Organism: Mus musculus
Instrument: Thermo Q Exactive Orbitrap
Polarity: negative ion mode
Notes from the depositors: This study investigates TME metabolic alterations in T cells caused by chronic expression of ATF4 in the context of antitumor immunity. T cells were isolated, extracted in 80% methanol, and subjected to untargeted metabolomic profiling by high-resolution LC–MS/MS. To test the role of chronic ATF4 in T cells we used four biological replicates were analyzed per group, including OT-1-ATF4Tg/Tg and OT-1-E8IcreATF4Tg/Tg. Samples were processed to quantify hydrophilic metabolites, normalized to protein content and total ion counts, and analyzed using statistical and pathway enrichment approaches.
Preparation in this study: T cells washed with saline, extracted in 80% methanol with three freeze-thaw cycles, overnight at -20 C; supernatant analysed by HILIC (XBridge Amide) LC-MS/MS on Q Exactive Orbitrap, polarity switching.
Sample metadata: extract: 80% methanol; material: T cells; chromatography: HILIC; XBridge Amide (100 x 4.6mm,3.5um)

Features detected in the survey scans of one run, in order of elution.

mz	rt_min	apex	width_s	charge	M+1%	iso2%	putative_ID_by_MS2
89.0246	20.64	3.9e7	18	1	4	-
87.0090	20.64	7.6e5	18	-	-	-
130.0592	20.64	5.3e5	234	-	-	-
121.0295	20.67	1.6e6	18	-	-	-
131.0905	20.82	5.9e5	11	-	-	-
89.0246	20.85	3.4e7	18	1	3	-
131.0905	20.93	6.0e5	12	-	-	-
124.0404	20.93	4.7e5	12	-	-	-
90.0278	20.96	1.2e6	9	-	-	-
121.0295	20.99	1.7e6	12	-	-	-
87.0090	21.11	7.2e5	21	-	-	-
75.0089	21.11	5.4e5	25	-	-	-
130.0873	21.14	9.4e6	66	-	-	-	C6H12NO2-
121.0295	21.14	1.6e6	34	-	-	-
60.0170	21.14	1.3e6	32	-	-	-
90.0278	21.20	1.1e6	12	-	-	-
96.9696	21.23	1.0e6	19	-	-	-
124.0404	21.26	4.8e5	20	-	-	-
60.0170	21.55	1.2e6	20	-	-	-
89.0246	21.76	2.7e7	28	-	-	-
75.0089	21.79	4.6e5	18	-	-	-
60.0170	21.82	1.2e6	20	-	-	-
60.0171	21.97	1.1e6	11	-	-	-
89.0246	22.06	2.3e7	14	-	-	-
96.9696	22.09	9.5e5	14	-	-	-
121.0295	22.18	1.5e6	16	-	-	-
96.9696	22.21	1.0e6	47	-	-	-
90.0278	22.21	7.9e5	21	-	-	-
121.0294	22.42	1.5e6	79	-	-	-
122.0247	22.42	7.9e5	27	-	-	-
89.0246	22.45	2.3e7	23	1	3	-
60.0170	22.45	1.2e6	30	-	-	-
87.0090	22.45	5.0e5	25	-	-	-
124.0404	22.54	4.4e5	20	-	-	-
60.0171	22.66	1.1e6	7	-	-	-
122.0247	22.84	6.9e5	7	-	-	-
124.0403	22.84	4.9e5	11	-	-	-
87.0090	22.84	4.7e5	34	-	-	-
119.0349	22.86	1.2e7	203	-	-	-
122.0247	22.96	6.5e5	20	-	-	-
60.0171	23.08	1.1e6	14	1	1	-
60.0170	23.14	1.2e6	11	1	1	-
89.0246	23.17	1.7e7	51	1	3	-
60.0170	23.44	1.1e6	16	1	1	-
130.0873	23.50	5.3e6	91	1	6	-	C6H12NO2-
122.0247	23.50	5.8e5	16	-	-	-
90.0278	23.50	5.2e5	16	-	-	-
60.0170	23.56	1.1e6	40	-	-	-
90.0278	23.62	5.8e5	16	-	-	-
89.0246	23.83	1.3e7	35	-	-	-
60.0170	24.11	1.1e6	7	-	-	-
60.0171	24.17	9.9e5	7	-	-	-
60.0171	24.59	1.3e6	14	-	-	-
119.0349	24.62	1.7e7	105	-	-	-
122.0247	24.62	4.9e5	7	-	-	-
89.0246	24.71	1.2e7	29	-	-	-
119.0349	24.74	2.1e7	7	-	-	-
130.0873	24.74	5.3e6	7	1	6	-
124.0403	24.74	6.1e5	87	-	-	-
122.0247	24.74	5.1e5	11	-	-	-
121.0294	24.77	1.7e6	69	-	-	-
90.0278	24.86	4.8e5	7	-	-	-
89.0246	24.92	1.7e7	16	1	3	-
60.0170	24.92	1.8e6	7	-	-	-
